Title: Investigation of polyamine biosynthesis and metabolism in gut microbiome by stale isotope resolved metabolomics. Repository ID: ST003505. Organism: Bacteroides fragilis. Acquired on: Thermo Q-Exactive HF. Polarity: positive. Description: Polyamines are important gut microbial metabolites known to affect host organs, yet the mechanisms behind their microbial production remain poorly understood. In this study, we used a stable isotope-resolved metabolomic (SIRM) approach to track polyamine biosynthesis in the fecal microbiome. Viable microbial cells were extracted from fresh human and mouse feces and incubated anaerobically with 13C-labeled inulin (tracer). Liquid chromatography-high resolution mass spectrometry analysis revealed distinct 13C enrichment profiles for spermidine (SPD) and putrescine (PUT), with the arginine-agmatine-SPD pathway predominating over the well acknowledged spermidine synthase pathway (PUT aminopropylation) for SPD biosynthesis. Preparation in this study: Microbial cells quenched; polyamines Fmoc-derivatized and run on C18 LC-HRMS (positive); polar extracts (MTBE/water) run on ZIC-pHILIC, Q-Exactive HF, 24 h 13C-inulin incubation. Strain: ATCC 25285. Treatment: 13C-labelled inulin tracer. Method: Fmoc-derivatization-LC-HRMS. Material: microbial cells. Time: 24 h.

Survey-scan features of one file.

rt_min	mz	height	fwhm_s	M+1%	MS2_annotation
6.72	190.0864	9.8e6	11	11	C11H12NO2+
6.75	274.2740	9.9e7	9	17
6.79	271.0602	2.0e7	12	-
6.79	130.0081	9.3e6	6	-
6.82	318.3004	3.5e7	10	21
6.83	99.5316	1.1e7	57	-
6.92	398.1712	2.6e7	11	24
6.93	130.0081	9.1e6	7	-
6.94	99.5316	1.3e7	10	-
6.94	90.5264	1.3e7	11	-
6.97	130.0081	8.7e6	6	-
6.98	258.2428	2.3e7	10	18	C15H32NO2+
7.01	388.1212	4.4e7	13	23
7.02	90.5264	1.1e7	6	-
7.05	158.0029	2.6e7	10	-
7.09	434.1710	4.9e7	10	26
7.13	288.2897	5.4e7	17	19
7.14	408.1918	1.7e7	11	26
7.20	656.2570	4.5e7	13	40
7.20	363.6139	9.8e6	15	-
7.23	143.0397	2.9e7	41	-
7.23	90.5264	1.3e7	10	-
7.23	99.5316	1.3e7	32	-
7.23	347.6057	1.3e7	16	44
7.25	158.0030	2.3e7	13	-
7.32	311.1391	1.6e7	10	19	C18H19N2O3+
7.40	422.2075	3.2e7	11	25
7.40	90.5264	1.3e7	16	-
7.41	120.0239	9.4e6	4	-
7.44	272.2585	1.6e7	10	21
7.49	158.0030	2.2e7	15	-
7.50	354.1812	3.4e7	10	21
7.51	120.0238	9.4e6	23	-
7.53	302.3054	4.7e7	9	19
7.58	346.3317	1.5e7	9	23
7.59	359.1138	1.0e7	10	21
7.64	90.5264	1.3e7	7	-
7.71	298.2740	1.7e7	10	22	C18H36NO2+
7.72	286.2738	4.0e8	13	20
7.76	288.2806	5.9e7	13	19
7.76	330.3002	2.5e7	10	23	C19H40NO3+
7.81	284.1281	1.6e7	9	19
7.84	395.1601	1.1e7	11	25
7.87	115.0868	1.1e7	3	-
7.88	337.1545	7.6e7	9	20
7.88	316.3210	4.1e7	13	20	C19H42NO2+
7.88	641.3794	2.2e7	8	42
7.88	358.1297	1.9e7	15	-
7.88	638.4525	1.6e7	10	-
7.91	378.0947	2.2e7	12	24
7.92	78.0192	1.3e7	4	-
7.93	115.0869	1.9e7	3	7
7.93	711.2181	1.2e7	9	40
7.93	114.0916	8.9e6	5	13
7.94	356.1127	9.2e7	10	22
7.94	178.0347	2.9e7	10	7
7.94	78.0192	1.4e7	9	4
7.95	448.2230	1.2e8	10	28
7.95	375.1679	8.8e7	21	-
7.95	552.6390	2.7e7	10	58
7.95	373.1394	2.6e7	10	21	C19H21N2O6+
7.95	252.1342	2.4e7	9	-
7.95	131.1179	1.9e7	6	-
7.95	730.1913	1.0e7	10	86
7.96	115.0869	2.5e7	9	5
7.96	391.1417	1.0e7	13	29
7.97	705.3643	1.3e7	7	53
7.98	353.1858	6.1e8	10	25	C21H25N2O3+
7.98	157.0972	1.7e8	10	9	C7H13N2O2+
7.98	115.0868	2.5e7	2	-
7.98	131.1180	2.2e7	7	10	N-acetylputrescine, C6H14N2O [M+H]+
7.98	116.0345	1.2e7	5	-
7.98	114.0916	1.1e7	4	-
8.00	727.3462	1.2e7	13	-
8.03	457.1870	2.7e7	10	31
8.04	450.2392	2.8e7	10	29
8.06	270.2791	2.0e7	11	20	C17H36NO+
8.10	86.0606	4.6e7	2	-
8.11	87.0446	8.9e6	3	-
8.12	203.0597	1.2e7	5	22
8.14	652.4681	1.7e7	7	48
8.15	86.0606	1.0e8	3	-
8.15	376.1715	1.9e7	9	-
8.15	345.1120	1.3e7	10	-
8.15	377.1748	1.0e7	22	-
8.18	211.0866	1.9e7	10	16	C13H10N2O [M+H]+
8.18	508.1795	1.2e7	9	38
8.19	300.2897	2.1e8	10	23
8.19	625.4209	5.1e7	7	47
8.19	627.4275	1.6e7	7	41
8.21	348.1206	1.3e8	8	19
8.21	435.1914	6.9e7	8	26	C25H27N2O5+
8.21	651.2698	2.8e7	8	47
8.21	675.2278	2.7e7	10	40
8.21	507.6780	2.1e7	9	22
8.21	364.0951	2.1e7	7	17
8.21	689.2168	1.8e7	9	38
8.21	328.1450	1.5e7	10	-
8.24	86.0606	1.8e8	8	5
8.24	130.0500	1.1e7	10	-	C5H8NO3+
8.24	179.0854	2.3e9	12	16
8.24	326.1386	5.7e8	11	22
8.24	104.0710	1.4e8	10	5
8.24	148.0604	1.2e8	11	6
8.24	330.3366	1.1e8	9	21	C20H44NO2+
8.24	282.1488	3.8e7	11	19
8.24	87.0446	2.7e7	11	-
8.24	421.6409	1.3e7	8	54
8.24	302.0937	1.1e7	9	52
8.25	178.0778	2.9e7	14	-
8.26	378.6225	1.2e7	8	58
8.28	145.1336	2.7e7	4	-
8.28	374.3627	2.1e7	10	28
8.28	90.0555	1.9e7	3	-
8.28	473.2183	1.6e7	9	35
8.28	179.0781	1.5e7	8	-
8.29	129.1024	1.8e7	4	-
8.33	367.2015	1.1e9	9	26	C22H27N2O3+
8.33	389.1834	2.1e8	13	28	C22H26N2NaO3+
8.33	171.1128	1.8e8	10	10	C8H15N2O2+
8.33	145.1336	3.2e7	4	9
8.33	405.1574	2.8e7	12	27	C22H26KN2O3+
8.33	129.1024	1.9e7	3	9
8.33	733.3955	1.7e7	7	49	C44H53N4O6+
8.33	666.4837	1.5e7	12	-
8.34	312.1229	2.7e7	10	20	C18H18NO4+
8.34	334.1048	2.0e7	11	-
8.35	414.6331	1.1e7	19	56
8.35	134.0448	2.1e7	5	5
8.35	486.6544	1.2e7	8	64
8.36	90.0555	4.0e7	7	5
8.36	181.0648	8.7e6	24	-
8.37	755.3774	1.9e7	14	57	C44H52N4NaO6+
8.38	493.6620	1.3e7	12	69
8.39	86.0606	4.8e7	9	-
8.41	680.4993	2.0e7	12	53
8.41	498.2385	1.5e7	11	-
8.44	443.1600	8.7e6	20	-
8.48	464.2544	5.1e7	10	31
8.48	284.2948	1.2e7	11	22
8.52	314.3053	1.1e8	14	23
8.53	295.0859	9.9e6	19	35
8.59	116.0709	3.9e7	2	-	C5H10NO2+
8.65	209.0598	1.7e7	26	-
8.69	360.1205	1.4e8	10	22	C20H19NNaO4+
8.69	694.2431	3.8e7	10	82
8.69	376.0947	3.0e7	11	-
8.69	294.1488	3.0e7	10	23
8.69	525.6778	2.4e7	12	67
8.69	218.0650	1.7e7	25	25
8.69	713.2168	1.4e7	13	43
8.69	699.2277	1.2e7	14	53
8.69	651.4365	1.0e7	10	55
8.70	357.1120	2.1e7	16	-
8.71	338.1384	5.9e8	12	22
8.71	116.0708	2.8e8	12	0	C5H9NO2 [M+H]+
8.71	160.0605	2.6e8	12	7	C6H10NO4+
8.71	114.0552	7.0e7	11	6	C5H8NO2+
8.71	117.0742	1.7e7	12	4
8.72	697.2518	1.8e7	9	-
8.73	357.6138	1.0e7	19	-
8.74	351.1702	3.2e7	9	26
8.74	695.2462	1.6e7	10	17
8.79	298.3105	1.0e7	15	21	C19H40NO+
8.82	381.2172	7.3e7	9	26	C23H29N2O3+
8.82	403.1992	3.4e7	8	26
8.82	185.1285	1.1e7	9	11
8.86	104.0710	9.2e6	7	8
8.87	197.0598	7.4e7	9	15	C13H9O2+
8.91	329.2224	1.3e7	8	22	C20H29N2O2+
8.92	114.0553	1.4e7	2	-
8.94	437.2072	1.1e7	12	28	C25H29N2O5+
8.97	358.3679	9.9e7	10	25	C22H48NO2+
8.98	195.0806	4.3e7	8	16	C14H11O+
8.99	402.3942	1.4e7	9	22
8.99	239.0703	1.2e7	7	16	C15H11O3+
8.99	167.0492	9.0e6	7	20
9.10	391.0998	1.0e7	7	59
9.11	394.1084	1.3e7	10	23
9.11	194.0483	9.9e6	9	7
9.12	372.1264	1.8e8	9	22	C20H22NO4S+
9.12	150.0584	7.6e7	10	6	Methionine, C5H11NO2S [M+H]+
9.12	133.0319	2.0e7	9	6	C5H9O2S+
9.12	226.0536	1.0e7	8	23
9.12	576.6595	9.1e6	5	54
9.14	118.0865	1.3e7	3	-
9.15	440.4099	4.1e7	9	28
9.20	210.0677	1.3e7	10	24
9.21	453.1675	1.6e7	11	29
9.21	752.3654	1.3e7	9	46
9.22	415.2116	1.1e8	9	26
9.22	219.0729	1.9e7	10	-
9.22	432.2382	1.2e7	11	25
9.23	359.1278	1.6e7	8	46
9.23	679.3014	1.1e7	6	42	C40H43N2O8+
9.24	437.1936	3.7e7	10	28
9.24	194.1177	2.8e7	9	13
9.24	528.7015	1.9e7	6	71
9.24	698.2748	1.3e7	5	92
9.25	118.0865	1.3e8	8	6
9.25	340.1545	8.8e7	8	21	C20H22NO4+
9.25	362.1363	8.1e7	8	22
9.25	116.0709	4.7e7	8	6
9.25	378.1106	1.5e7	9	25
9.25	296.1646	1.1e7	8	25
9.25	357.1810	8.9e6	9	24
9.26	98.0605	1.0e7	6	7
9.30	121.0650	1.5e8	2	14	C8H9O+
9.32	118.0654	1.8e7	3	-
9.32	91.0547	1.2e7	3	-
9.33	699.3064	1.5e7	8	51
9.34	449.1472	3.1e7	12	30
9.36	103.0546	3.2e7	4	-
9.36	181.0649	1.5e7	11	20
9.38	427.1652	8.8e8	11	28	C26H22N2O4 [M+H]+
9.38	188.0707	7.4e7	11	12
9.38	205.0973	5.1e7	11	13	Tryptophan, C11H12N2O2 [M+H]+
9.38	249.0870	3.9e7	11	14
9.38	159.0918	1.3e7	11	-	C10H11N2+
9.38	146.0601	8.8e6	11	14
9.39	121.0650	8.1e8	10	-	C8H9O+
9.39	179.0856	7.4e8	19	16
9.39	182.0813	4.0e8	10	10	C9H12NO3+
9.39	360.1594	2.6e8	10	25	C23H22NO3+
9.39	719.3114	2.5e8	9	51
9.39	91.0548	3.2e7	10	-
9.40	118.0656	3.7e7	4	-
9.40	93.0704	1.4e7	5	-
9.43	122.0684	7.2e7	9	-
9.43	362.1657	9.0e6	11	18
9.44	451.2228	9.4e7	8	29
9.44	382.1414	6.8e7	11	28
9.44	118.0654	4.6e7	4	9
9.44	164.0707	4.2e7	11	11	C9H10NO2+
9.44	178.0778	2.8e7	10	-
9.44	93.0704	1.4e7	6	-
9.44	473.2048	1.3e7	9	-	C26H30N2NaO5+
9.44	398.1154	1.3e7	15	30
9.47	485.2072	4.2e7	7	34
9.47	355.1288	1.3e7	11	28
9.52	122.0684	2.8e7	2	-
9.53	429.2173	1.6e7	8	29
9.56	451.1994	1.1e7	6	27
9.58	220.0702	8.8e6	17	32
9.58	90.5264	8.7e6	14	-
9.61	120.0810	3.6e7	2	-	C8H10N+
9.65	213.5543	1.3e7	6	23
9.66	747.3062	2.6e7	6	51
9.66	130.0864	1.6e7	3	-
9.68	426.1104	2.0e7	10	26
9.68	794.2748	1.0e7	8	119
9.69	166.0863	5.6e8	5	-
9.69	120.0810	3.9e8	5	-	C8H10N+
9.69	103.0546	3.8e7	5	10
9.69	775.3012	2.9e7	8	53
9.69	146.0601	1.1e7	6	10	C9H8NO+
9.72	777.7843	9.6e6	11	48
9.73	388.1544	1.8e8	11	27
9.73	410.1364	1.2e8	11	29
9.73	167.0897	5.7e7	10	4
9.73	121.0844	4.0e7	9	5
9.73	344.1646	3.9e7	9	26
9.73	178.0779	3.2e7	11	-
9.73	405.1810	1.6e7	11	-
9.73	397.1548	1.5e7	9	35
9.74	179.0856	9.8e8	12	16
9.74	399.2280	9.1e6	11	33
9.75	86.0970	7.2e7	11	6
9.75	130.0865	5.6e7	9	-
9.76	741.3171	3.6e7	10	49
9.77	354.1701	1.9e8	11	25	C21H24NO4+
9.77	176.0919	9.7e7	11	-	C7H14NO4+
9.77	310.1803	2.8e7	11	24	C20H24NO2+
9.78	132.1021	3.3e8	11	7	C6H14NO2+
9.79	707.3328	3.5e7	8	46
9.79	371.1968	1.9e7	12	27
9.80	760.2906	9.6e6	16	108
9.80	177.0952	8.7e6	9	-
9.82	376.1521	1.6e8	13	23	C21H23NNaO4+
9.82	743.2958	1.2e7	14	112
9.82	566.7172	1.1e7	21	64
9.82	549.7251	1.1e7	15	85
9.83	392.1260	3.1e7	16	25
9.85	373.1436	1.4e7	25	14
9.85	402.2178	1.1e7	8	-
9.95	468.4413	3.4e7	9	33
9.96	226.0807	1.6e7	33	-
9.96	130.0866	1.4e7	5	-
10.15	540.4261	7.8e7	9	36
10.32	328.1367	1.1e7	9	20	C19H22NO2S+
10.36	225.1486	1.8e7	8	16	C13H21O3+
10.36	252.2323	1.0e7	10	19	C16H30NO+
10.41	90.5264	1.0e7	27	-
10.59	383.1755	1.8e7	9	28	C25H23N2O2+
10.61	90.5264	9.4e6	13	-
10.78	272.2584	1.6e7	11	18	C16H34NO2+
10.92	563.2542	1.4e7	10	41
10.98	591.2490	2.8e7	8	41
10.98	760.3162	2.0e7	7	48
10.98	212.0727	1.0e7	13	28
11.02	118.0654	1.3e7	9	-
11.02	382.1204	1.1e7	10	28
11.03	179.0855	2.6e8	10	15
11.03	105.0702	1.7e8	8	9
11.03	166.0863	1.5e8	10	10	C9H12NO2+
11.03	344.1645	6.6e7	9	24	C23H22NO2+
11.03	367.1499	1.3e7	8	15
11.03	178.0778	9.3e6	10	-
11.05	687.3214	2.7e7	7	51
11.06	600.2128	1.3e8	7	42
11.06	366.1465	5.2e7	8	-
11.06	431.3116	1.7e7	12	25	C22H43N2O6+
11.09	239.1642	1.4e7	18	17	C14H23O3+
11.34	132.1020	2.9e7	9	7	C6H14NO2+
11.38	568.4572	5.0e7	9	37
11.42	556.2232	2.4e7	8	39
11.47	149.0233	1.3e8	2	-
11.49	508.3424	2.5e7	29	37
11.49	286.2741	1.8e7	29	-	C17H36NO2+
11.49	359.2944	1.0e7	9	28	C24H39O2+
11.51	150.0267	2.2e7	4	3
11.53	279.1591	1.3e8	10	18	C16H23O4+
11.53	205.0860	4.4e7	8	14
11.53	301.1411	2.5e7	10	19
11.53	130.0864	9.5e6	5	7	C6H12NO2+
11.54	149.0234	2.8e8	5	-
11.54	121.0650	9.8e6	4	-	C8H9O+
11.54	427.1653	9.8e6	5	31	C26H22N2O4 [M+H]+
11.70	338.1581	1.0e7	12	13
11.71	115.0869	2.6e7	5	7
11.72	178.0777	1.2e7	14	21
11.73	337.1546	4.8e7	12	-	C20H21N2O3+
11.73	311.1753	4.3e7	12	20
11.73	555.2255	2.5e7	18	-
11.74	533.2432	5.7e8	12	37	C34H33N2O4+
11.74	115.0869	2.5e7	7	-	C5H11N2O+
11.76	179.0855	1.0e8	13	16
11.76	121.0650	1.5e7	3	9	C8H9O+
11.76	427.1654	1.2e7	2	27
11.76	367.2016	9.2e6	2	25	C22H27N2O3+
11.83	556.2231	2.8e8	9	39
11.85	253.1798	2.5e7	8	17	C15H25O3+
11.87	115.0869	1.1e7	6	-	C5H11N2O+
12.02	547.2586	6.8e8	18	39
12.02	325.1910	3.6e7	18	21	C20H25N2O2+
12.02	351.1703	2.2e7	18	24
12.05	129.1024	1.9e7	9	-	C6H13N2O+
12.09	129.1024	1.4e7	7	-	C6H13N2O+
12.10	310.2740	1.0e7	16	26	C19H36NO2+
12.16	441.3727	1.6e7	10	34	C30H49O2+
12.17	569.2411	2.3e7	39	38
12.21	129.1023	1.0e7	5	-
12.30	124.0871	1.0e7	4	7	C6H10N3+
12.32	403.2325	1.0e8	9	22
12.32	425.2144	2.7e7	11	22
12.32	329.1594	2.3e7	9	17	C16H25O7+
12.37	267.1955	1.7e7	18	19	C16H27O3+
12.41	336.3261	2.0e7	11	22
12.42	485.2899	2.9e7	9	-	C29H41O6+
12.46	486.2932	9.6e6	9	-
12.46	502.3163	9.2e6	8	36
12.47	507.2719	9.4e6	8	28
12.50	281.2670	1.6e7	9	27
12.54	280.2636	7.8e7	9	-
12.54	508.3424	1.9e7	18	39
12.54	286.2741	1.3e7	18	22	C17H36NO2+
12.55	533.2436	2.2e7	32	36	C34H33N2O4+
12.58	399.3106	3.0e7	9	25
12.58	439.3031	3.0e7	9	25
12.58	357.3000	2.7e7	8	23	C21H41O4+
12.58	339.2895	1.2e7	9	27	C21H40O4 [M+H-H2O]+
12.64	124.0871	1.0e7	3	5	C6H10N3+
12.70	251.0468	1.9e7	8	13
12.82	352.3211	1.4e7	12	24
12.90	599.2540	2.0e7	12	41
12.90	582.2274	1.8e7	9	43
12.90	352.3394	1.5e7	62	27
12.90	208.0605	1.1e7	8	10
12.90	404.1492	9.8e6	9	24
12.90	164.0706	9.0e6	9	10	C9H10NO2+
13.05	124.0872	1.0e7	4	8	C6H10N3+
13.12	294.2792	5.6e7	12	21	C19H36NO+
13.28	281.2112	9.4e6	9	21	C17H29O3+
13.34	256.2634	1.9e8	10	18
13.34	283.2632	1.0e7	10	21
13.35	637.3052	3.1e7	8	36
13.39	149.0234	3.5e7	4	-
13.53	124.0871	1.6e7	4	8	C6H10N3+
13.60	149.0234	1.7e8	9	9
13.63	429.2402	2.1e7	21	-
13.63	803.5429	1.2e7	21	55
13.63	124.0872	1.1e7	5	-
13.65	167.0339	1.6e7	18	-
13.66	282.2791	4.8e8	11	-
13.66	149.0234	2.3e8	8	8
13.66	381.2999	1.5e7	9	-
13.71	391.2839	7.6e8	20	27
13.71	283.2825	9.7e7	11	10
13.71	279.1591	4.0e7	18	17
13.72	413.2662	7.8e7	20	26
